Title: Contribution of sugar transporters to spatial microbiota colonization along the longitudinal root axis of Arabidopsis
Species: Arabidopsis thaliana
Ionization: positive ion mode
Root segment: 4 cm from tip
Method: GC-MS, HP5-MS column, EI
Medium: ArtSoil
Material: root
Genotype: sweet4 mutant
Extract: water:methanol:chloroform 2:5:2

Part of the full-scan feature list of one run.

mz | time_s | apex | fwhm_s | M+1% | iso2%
132.0 | 885 | 1.0e4 | 2 | - | -
464.2 | 885 | 9.9e3 | 2 | 49 | -
268.1 | 885 | 9.7e3 | 2 | - | -
302.1 | 885 | 9.6e3 | 2 | - | -
256.1 | 885 | 9.2e3 | 2 | - | -
270.1 | 885 | 9.1e3 | 2 | - | -
333.1 | 885 | 9.1e3 | 2 | - | -
169.0 | 885 | 7.8e3 | 2 | - | -
242.1 | 885 | 7.6e3 | 2 | - | -
113.0 | 885 | 7.4e3 | 2 | - | -
345.2 | 885 | 7.1e3 | 2 | - | -
188.0 | 885 | 7.0e3 | 3 | - | -
228.1 | 885 | 6.5e3 | 2 | - | -
304.2 | 885 | 6.4e3 | 2 | - | -
144.0 | 885 | 6.1e3 | 2 | - | -
82.0 | 885 | 6.0e3 | 2 | - | -
240.1 | 885 | 5.3e3 | 2 | - | -
336.1 | 885 | 4.6e3 | 2 | - | -
303.1 | 885 | 4.3e3 | 2 | - | -
432.2 | 885 | 4.2e3 | 2 | - | -
248.1 | 885 | 4.2e3 | 2 | - | -
389.2 | 885 | 3.8e3 | 2 | - | -
359.2 | 885 | 3.5e3 | 2 | - | -
316.1 | 885 | 3.5e3 | 2 | - | -
266.1 | 885 | 3.1e3 | 2 | - | -
360.1 | 885 | 2.9e3 | 2 | - | -
180.0 | 885 | 2.7e3 | 2 | - | -
434.2 | 885 | 2.6e3 | 2 | - | -
140.0 | 885 | 2.6e3 | 2 | - | -
98.0 | 885 | 2.6e3 | 3 | - | -
449.2 | 885 | 2.6e3 | 2 | - | -
254.1 | 885 | 2.5e3 | 2 | - | -
68.0 | 885 | 2.5e3 | 2 | - | -
258.1 | 885 | 2.5e3 | 3 | - | -
379.1 | 885 | 2.3e3 | 2 | 34 | -
272.1 | 885 | 2.3e3 | 2 | - | -
420.2 | 885 | 2.1e3 | 2 | - | -
347.1 | 885 | 2.0e3 | 3 | - | -
423.2 | 885 | 2.0e3 | 2 | - | -
314.1 | 885 | 1.9e3 | 3 | - | -
284.0 | 885 | 1.8e3 | 2 | - | -
194.0 | 885 | 1.7e3 | 2 | - | -
237.0 | 885 | 1.7e3 | 2 | - | -
172.1 | 885 | 1.6e4 | 2 | - | -
390.2 | 885 | 7.3e3 | 2 | 36 | 22
84.0 | 885 | 5.7e3 | 3 | - | -
99.0 | 885 | 5.7e3 | 3 | - | -
259.1 | 885 | 5.6e3 | 2 | - | -
170.0 | 885 | 5.1e3 | 2 | - | -
141.0 | 885 | 4.5e3 | 2 | - | -
261.1 | 885 | 4.5e3 | 2 | - | -
290.1 | 885 | 4.2e3 | 2 | - | -
422.2 | 885 | 4.2e3 | 2 | - | -
168.0 | 885 | 4.2e3 | 2 | - | -
196.0 | 885 | 3.8e3 | 2 | - | -
152.0 | 885 | 3.6e3 | 2 | - | -
271.1 | 885 | 3.4e3 | 2 | - | -
257.1 | 885 | 3.3e3 | 2 | - | -
342.1 | 885 | 3.3e3 | 2 | - | -
554.3 | 885 | 3.1e3 | 2 | 48 | -
80.0 | 885 | 3.1e3 | 3 | - | -
480.2 | 885 | 2.7e3 | 2 | 40 | -
393.1 | 885 | 2.6e3 | 2 | - | -
315.1 | 885 | 2.4e3 | 2 | - | -
328.1 | 885 | 2.3e3 | 2 | - | -
182.0 | 885 | 2.0e3 | 2 | - | -
81.0 | 885 | 2.3e3 | 3 | - | -
405.1 | 885 | 2.1e3 | 2 | - | -
227.0 | 888 | 1.7e3 | 5 | - | -
230.1 | 888 | 1.3e4 | 2 | - | -
128.1 | 888 | 1.0e4 | 2 | - | -
200.1 | 888 | 5.9e3 | 2 | - | -
228.1 | 888 | 4.6e3 | 2 | - | -
329.1 | 888 | 3.0e3 | 2 | - | -
434.3 | 888 | 2.7e3 | 2 | - | -
140.0 | 888 | 3.6e3 | 2 | - | -
435.2 | 888 | 2.1e3 | 2 | 39 | 26
188.1 | 888 | 1.2e4 | 2 | - | -
330.1 | 888 | 2.0e3 | 2 | - | -
518.3 | 889 | 7.7e3 | 2 | 46 | -
428.2 | 889 | 4.9e3 | 2 | - | -
403.2 | 889 | 3.4e3 | 2 | - | -
273.1 | 889 | 3.3e3 | 2 | - | -
520.3 | 889 | 2.5e3 | 2 | 29 | 16
429.2 | 889 | 2.3e3 | 2 | - | -
155.1 | 889 | 6.3e3 | 2 | - | -
303.1 | 889 | 6.1e3 | 2 | 32 | -
255.1 | 889 | 2.7e3 | 2 | - | -
254.1 | 889 | 7.2e3 | 2 | - | -
406.1 | 889 | 2.3e3 | 2 | - | -
257.1 | 891 | 4.8e3 | 2 | - | -
359.1 | 891 | 5.5e3 | 2 | 33 | 24
242.0 | 892 | 3.5e3 | 2 | - | -
316.0 | 892 | 1.9e3 | 2 | - | -
389.1 | 892 | 2.0e3 | 3 | - | -
299.2 | 892 | 7.8e3 | 2 | - | -
145.0 | 893 | 2.8e3 | 4 | - | -
324.1 | 894 | 3.2e3 | 2 | - | -
210.1 | 894 | 3.2e3 | 2 | - | -
96.0 | 894 | 2.8e3 | 4 | - | -
247.0 | 894 | 2.4e3 | 3 | - | -
151.0 | 894 | 2.1e3 | 3 | - | -
72.1 | 894 | 7.5e3 | 3 | - | -
163.0 | 894 | 7.1e3 | 2 | 21 | -
190.0 | 894 | 7.0e3 | 2 | - | -
101.0 | 894 | 6.5e3 | 2 | - | -
234.1 | 894 | 5.4e3 | 2 | - | -
172.0 | 894 | 4.8e3 | 2 | - | -
293.1 | 894 | 4.5e3 | 2 | - | -
175.0 | 894 | 3.8e3 | 2 | - | -
246.1 | 894 | 3.5e3 | 2 | - | -
232.1 | 894 | 3.5e3 | 2 | - | -
300.1 | 894 | 3.3e3 | 3 | - | -
173.0 | 894 | 3.2e3 | 2 | - | -
142.0 | 894 | 2.7e3 | 2 | - | -
269.0 | 894 | 2.5e3 | 2 | - | -
279.1 | 894 | 2.4e3 | 2 | - | -
215.0 | 894 | 2.4e3 | 3 | - | -
228.1 | 894 | 2.3e3 | 2 | - | -
178.0 | 894 | 2.1e3 | 2 | - | -
114.0 | 894 | 2.0e3 | 2 | - | -
294.0 | 894 | 1.9e3 | 2 | - | -
374.1 | 894 | 1.7e3 | 2 | - | -
307.1 | 894 | 1.5e4 | 2 | 30 | 22
191.1 | 894 | 1.3e4 | 2 | 21 | 15
277.1 | 894 | 1.3e4 | 2 | - | -
291.1 | 894 | 1.2e4 | 2 | - | -
201.1 | 894 | 1.2e4 | 2 | - | -
305.1 | 894 | 1.1e4 | 2 | - | -
230.1 | 894 | 1.0e4 | 2 | - | -
235.1 | 894 | 9.4e3 | 2 | 25 | 12
231.1 | 894 | 6.6e3 | 2 | - | -
177.0 | 894 | 6.5e3 | 2 | - | -
221.1 | 894 | 6.4e3 | 2 | 27 | 18
143.0 | 894 | 5.9e3 | 2 | - | -
214.1 | 894 | 5.7e3 | 2 | - | -
203.1 | 894 | 5.1e3 | 3 | - | -
306.1 | 894 | 4.9e3 | 2 | - | -
278.1 | 894 | 4.4e3 | 2 | - | -
274.1 | 894 | 4.3e3 | 2 | - | -
135.0 | 894 | 4.3e3 | 3 | - | -
186.0 | 894 | 4.3e3 | 2 | - | -
292.1 | 894 | 4.1e3 | 2 | - | -
83.0 | 894 | 4.1e3 | 2 | - | -
245.1 | 894 | 3.6e3 | 2 | - | -
244.1 | 894 | 3.4e3 | 2 | - | -
188.0 | 894 | 3.1e3 | 2 | - | -
273.1 | 894 | 3.0e3 | 2 | - | -
216.1 | 894 | 2.6e3 | 2 | - | -
365.1 | 894 | 2.2e3 | 2 | 36 | 19
332.1 | 894 | 2.2e3 | 3 | - | -
347.1 | 894 | 2.1e3 | 2 | 38 | -
270.1 | 894 | 2.0e3 | 2 | - | -
262.1 | 894 | 2.0e3 | 2 | - | -
187.0 | 894 | 2.0e3 | 2 | - | -
259.0 | 894 | 1.9e3 | 2 | - | -
342.1 | 894 | 1.7e3 | 2 | - | -
268.1 | 895 | 5.1e3 | 2 | - | -
102.0 | 895 | 4.4e3 | 3 | - | -
376.1 | 895 | 3.8e3 | 2 | 35 | 21
337.1 | 895 | 3.5e3 | 2 | 34 | 21
169.0 | 895 | 3.2e3 | 2 | - | -
302.1 | 895 | 2.4e3 | 2 | - | -
344.1 | 895 | 2.1e3 | 2 | - | -
333.1 | 895 | 2.1e3 | 2 | - | -
275.1 | 895 | 1.9e3 | 2 | - | -
88.0 | 895 | 2.0e3 | 3 | - | -
328.1 | 895 | 3.3e3 | 3 | 30 | -
202.1 | 895 | 6.7e3 | 2 | - | -
179.0 | 897 | 5.1e3 | 2 | - | -
281.1 | 897 | 3.3e3 | 2 | 27 | -
354.2 | 897 | 2.7e3 | 2 | - | -
280.1 | 897 | 8.5e3 | 2 | - | -
245.1 | 898 | 3.0e3 | 2 | - | -
390.1 | 898 | 1.7e3 | 2 | 28 | 22
299.2 | 898 | 2.6e3 | 2 | - | -
244.1 | 900 | 8.2e3 | 2 | - | -
205.1 | 901 | 1.1e4 | 2 | 25 | -
319.2 | 901 | 1.1e4 | 2 | 34 | 14
307.1 | 901 | 2.4e3 | 2 | 29 | 27
160.1 | 905 | 2.8e3 | 2 | - | -
319.1 | 905 | 2.3e3 | 2 | 36 | 20
333.1 | 905 | 9.4e3 | 2 | - | -
334.1 | 905 | 3.9e3 | 3 | 37 | -
259.1 | 905 | 2.2e3 | 3 | - | -
205.1 | 905 | 8.6e3 | 3 | 21 | -
215.0 | 905 | 1.7e3 | 2 | - | -
331.1 | 906 | 2.0e3 | 3 | - | -
232.1 | 906 | 1.9e3 | 3 | - | -
359.1 | 906 | 2.7e3 | 2 | - | -
345.1 | 906 | 2.2e3 | 2 | - | -
221.1 | 908 | 1.3e4 | 2 | 26 | 14
355.1 | 908 | 9.2e3 | 2 | 36 | -
341.0 | 908 | 7.4e3 | 2 | - | -
431.1 | 908 | 3.2e3 | 2 | 35 | 15
342.0 | 908 | 3.0e3 | 2 | - | -
266.9 | 908 | 2.9e3 | 2 | - | -
156.0 | 908 | 2.9e3 | 2 | - | -
326.9 | 908 | 2.5e3 | 2 | 32 | -
343.0 | 908 | 2.0e3 | 2 | 27 | -
429.1 | 908 | 9.4e3 | 2 | 40 | -
503.2 | 908 | 9.2e3 | 2 | 48 | -
415.0 | 908 | 4.7e3 | 2 | 40 | -
505.1 | 908 | 3.3e3 | 2 | 34 | -
357.0 | 908 | 2.8e3 | 2 | 27 | -
295.0 | 908 | 2.4e3 | 2 | - | -
460.9 | 908 | 2.2e3 | 2 | 45 | -
208.0 | 908 | 2.2e3 | 3 | - | -
325.0 | 908 | 1.7e3 | 2 | - | -
361.2 | 910 | 4.9e3 | 2 | 33 | 22
204.1 | 910 | 4.5e3 | 3 | - | -
169.0 | 910 | 2.0e3 | 3 | - | -
243.0 | 910 | 2.0e3 | 3 | - | -
217.1 | 910 | 1.5e4 | 3 | - | -
219.0 | 910 | 2.8e3 | 3 | - | -
218.1 | 910 | 4.1e3 | 3 | - | -
319.1 | 912 | 2.0e3 | 3 | - | -
331.1 | 915 | 2.8e3 | 4 | - | -
156.0 | 915 | 3.7e3 | 2 | - | -
227.1 | 917 | 5.1e3 | 2 | - | -
353.1 | 917 | 1.7e3 | 2 | - | -
246.1 | 917 | 2.5e3 | 2 | - | -
333.1 | 919 | 4.7e3 | 3 | 31 | 18
292.1 | 919 | 4.5e3 | 3 | - | -
157.0 | 920 | 3.5e3 | 2 | - | -
103.0 | 920 | 1.1e4 | 3 | - | -
319.1 | 920 | 4.6e3 | 3 | 35 | 23
169.0 | 920 | 3.8e3 | 2 | - | -
243.1 | 920 | 3.7e3 | 2 | - | -
306.1 | 920 | 2.1e3 | 3 | - | -
332.1 | 920 | 2.1e3 | 2 | - | -
331.1 | 920 | 1.8e3 | 3 | - | -
129.0 | 920 | 1.2e4 | 2 | - | -
189.1 | 920 | 1.1e4 | 2 | - | -
117.0 | 920 | 7.4e3 | 3 | - | -
361.2 | 920 | 6.1e3 | 2 | 33 | 16
305.1 | 920 | 5.6e3 | 2 | - | -
190.0 | 920 | 3.6e3 | 2 | - | -
221.0 | 920 | 3.3e3 | 3 | - | -
291.1 | 920 | 3.2e3 | 2 | - | -
113.0 | 920 | 2.4e3 | 3 | - | -
245.0 | 920 | 2.1e3 | 2 | - | -
229.1 | 920 | 2.0e3 | 2 | - | -
317.1 | 920 | 1.9e3 | 2 | - | -
104.0 | 920 | 1.9e3 | 2 | - | -
231.1 | 920 | 4.5e3 | 2 | - | -
143.0 | 920 | 4.0e3 | 3 | - | -
203.1 | 920 | 3.8e3 | 2 | - | -
345.1 | 920 | 2.8e3 | 2 | 32 | -
435.2 | 920 | 2.7e3 | 2 | 35 | -
271.1 | 920 | 2.3e3 | 2 | 32 | -
157.0 | 923 | 3.4e3 | 2 | - | -
201.0 | 923 | 2.6e3 | 3 | - | -
291.1 | 923 | 4.1e3 | 2 | - | -
159.0 | 923 | 1.7e3 | 3 | - | -
247.1 | 923 | 2.3e3 | 2 | 25 | -
293.2 | 926 | 9.3e3 | 2 | 29 | 12
211.0 | 928 | 7.5e3 | 2 | 14 | 15
243.0 | 928 | 4.8e3 | 2 | - | -
340.1 | 928 | 3.1e3 | 1 | 31 | 25
447.1 | 929 | 2.1e3 | 2 | 46 | -
332.1 | 929 | 2.8e3 | 2 | - | -
190.0 | 929 | 2.3e3 | 2 | - | -
174.0 | 930 | 1.7e3 | 2 | - | -
230.1 | 931 | 2.6e3 | 4 | - | -
161.0 | 931 | 3.0e3 | 2 | - | -
116.0 | 931 | 7.1e3 | 2 | - | -
117.0 | 932 | 1.5e4 | 4 | - | -
361.2 | 932 | 6.5e3 | 2 | 29 | 16
156.0 | 932 | 2.3e3 | 2 | - | -
247.0 | 932 | 2.2e3 | 3 | - | -
286.2 | 932 | 6.8e3 | 2 | 24 | -
157.0 | 933 | 8.4e3 | 2 | - | -
190.0 | 933 | 3.8e3 | 2 | - | -
102.0 | 933 | 2.7e3 | 3 | - | -
406.1 | 933 | 1.8e3 | 2 | - | -
189.0 | 933 | 1.5e4 | 2 | - | -
307.1 | 933 | 1.3e4 | 2 | 25 | 10
277.1 | 933 | 1.2e4 | 2 | 31 | 19
129.0 | 933 | 1.0e4 | 3 | - | -
359.1 | 933 | 9.7e3 | 2 | - | -
433.2 | 933 | 9.3e3 | 2 | 39 | -
191.1 | 933 | 9.0e3 | 2 | 22 | -
229.1 | 933 | 7.0e3 | 2 | - | -
143.0 | 933 | 6.4e3 | 2 | - | -
331.1 | 933 | 6.3e3 | 2 | 34 | -
291.1 | 933 | 4.4e3 | 2 | - | -
360.1 | 933 | 4.2e3 | 2 | - | -
245.1 | 933 | 3.8e3 | 2 | - | -
220.1 | 933 | 3.1e3 | 2 | - | -
231.0 | 933 | 2.3e3 | 2 | - | -
175.0 | 933 | 2.1e3 | 2 | - | -
169.0 | 933 | 2.0e3 | 2 | - | -
405.1 | 933 | 2.0e3 | 2 | - | -
379.1 | 933 | 1.8e3 | 2 | - | -
204.1 | 933 | 1.2e4 | 2 | - | -
435.2 | 933 | 7.7e3 | 2 | 37 | -
221.1 | 933 | 7.1e3 | 4 | - | -
345.1 | 933 | 4.2e3 | 2 | - | -
423.2 | 933 | 2.5e3 | 2 | 44 | -
222.0 | 933 | 2.3e3 | 4 | - | -
407.1 | 933 | 1.9e3 | 2 | 38 | 23
297.1 | 934 | 2.8e3 | 3 | 33 | -
281.0 | 935 | 3.4e3 | 3 | - | -
295.1 | 935 | 3.0e3 | 4 | - | -
140.0 | 936 | 8.1e3 | 2 | - | -
246.1 | 936 | 2.1e3 | 2 | - | -
110.0 | 938 | 3.8e3 | 2 | - | -
84.1 | 938 | 1.4e4 | 2 | - | -
99.1 | 938 | 1.2e4 | 2 | - | -
85.1 | 938 | 1.0e4 | 2 | - | -
101.0 | 938 | 8.1e3 | 2 | - | -
230.1 | 938 | 5.4e3 | 2 | - | -
141.0 | 938 | 2.9e3 | 2 | - | -
167.0 | 938 | 2.1e3 | 2 | - | -
196.1 | 938 | 1.7e3 | 1 | - | -
229.1 | 938 | 1.6e4 | 2 | - | -
257.2 | 938 | 1.5e4 | 2 | 29 | 18
61.0 | 938 | 1.5e4 | 2 | 9 | -
111.1 | 938 | 1.4e4 | 2 | - | -
105.0 | 938 | 1.4e4 | 2 | - | -
71.1 | 938 | 1.4e4 | 2 | - | -
89.0 | 938 | 1.3e4 | 2 | - | -
109.1 | 938 | 1.1e4 | 2 | - | -
299.2 | 938 | 1.1e4 | 2 | 31 | 8
227.1 | 938 | 9.6e3 | 2 | - | -
70.1 | 938 | 9.5e3 | 2 | - | -
112.1 | 938 | 9.1e3 | 2 | - | -
188.1 | 938 | 8.8e3 | 2 | - | -
215.1 | 938 | 8.3e3 | 2 | - | -
173.1 | 938 | 7.9e3 | 2 | - | -
135.0 | 938 | 7.7e3 | 2 | 15 | 25
213.1 | 938 | 7.2e3 | 2 | 22 | -
241.1 | 938 | 7.1e3 | 2 | 27 | -
93.0 | 938 | 6.9e3 | 2 | - | -
157.0 | 938 | 6.8e3 | 2 | - | -
199.1 | 938 | 6.8e3 | 2 | 24 | -
107.0 | 938 | 6.6e3 | 2 | - | -
283.2 | 938 | 6.4e3 | 2 | 28 | -
115.0 | 938 | 6.2e3 | 2 | - | -
96.1 | 938 | 5.8e3 | 2 | - | -
195.1 | 938 | 5.7e3 | 1 | - | -
121.1 | 938 | 5.6e3 | 2 | - | -
174.0 | 938 | 5.5e3 | 2 | - | -
87.0 | 938 | 5.4e3 | 2 | - | -
125.1 | 938 | 5.2e3 | 2 | - | -
327.2 | 938 | 4.9e3 | 2 | - | -
86.0 | 938 | 4.8e3 | 2 | - | -
154.1 | 938 | 4.8e3 | 2 | - | -
68.1 | 938 | 4.7e3 | 2 | - | -
82.1 | 938 | 4.7e3 | 2 | - | -
123.1 | 938 | 4.4e3 | 2 | - | -
91.0 | 938 | 4.2e3 | 2 | - | -
216.1 | 938 | 4.1e3 | 2 | - | -
255.1 | 938 | 4.1e3 | 2 | - | -
113.0 | 938 | 4.0e3 | 2 | - | -
155.0 | 938 | 3.9e3 | 2 | - | -
182.1 | 938 | 3.5e3 | 2 | - | -
311.2 | 938 | 3.4e3 | 2 | - | -
139.1 | 938 | 3.1e3 | 2 | - | -
209.1 | 938 | 3.0e3 | 2 | - | -
153.1 | 938 | 2.9e3 | 2 | - | -
88.0 | 938 | 2.8e3 | 2 | - | -
163.0 | 938 | 2.8e3 | 2 | - | -
228.1 | 938 | 2.7e3 | 2 | - | -
168.1 | 938 | 2.5e3 | 2 | - | -
90.0 | 938 | 2.5e3 | 2 | - | -
181.1 | 938 | 1.8e3 | 2 | - | -
183.0 | 938 | 1.7e3 | 2 | - | -
271.2 | 938 | 1.2e4 | 2 | 27 | 12
204.1 | 938 | 7.9e3 | 2 | - | -
169.0 | 938 | 5.7e3 | 2 | - | -
189.0 | 938 | 5.0e3 | 2 | - | -
172.0 | 938 | 4.1e3 | 2 | - | -
231.1 | 938 | 3.8e3 | 2 | - | -
331.1 | 938 | 2.9e3 | 3 | - | -
175.0 | 938 | 2.0e3 | 3 | - | -
162.0 | 938 | 1.8e3 | 2 | - | -
332.1 | 938 | 1.8e3 | 2 | - | -
205.1 | 942 | 1.0e4 | 2 | - | -
435.2 | 942 | 1.8e3 | 2 | - | -
333.1 | 942 | 1.1e4 | 2 | 36 | 20
292.1 | 942 | 1.1e4 | 2 | 28 | 15
305.1 | 942 | 1.1e4 | 2 | - | -
319.2 | 942 | 8.3e3 | 2 | - | -
306.1 | 942 | 3.9e3 | 2 | - | -
307.1 | 942 | 3.5e3 | 2 | 29 | -
320.1 | 942 | 3.3e3 | 2 | - | -
277.1 | 942 | 2.8e3 | 2 | - | -
433.2 | 942 | 2.3e3 | 1 | 33 | -
359.1 | 942 | 2.3e3 | 2 | 36 | -
321.1 | 942 | 2.2e3 | 2 | - | -
318.1 | 943 | 2.1e3 | 3 | - | -
201.1 | 944 | 2.6e3 | 3 | - | -
220.0 | 944 | 1.9e3 | 3 | - | -
204.1 | 944 | 7.8e3 | 3 | - | -
234.0 | 944 | 5.1e3 | 2 | 21 | -
206.0 | 944 | 3.0e3 | 4 | - | -
264.0 | 944 | 2.9e3 | 2 | - | -
144.0 | 947 | 2.3e3 | 2 | - | -
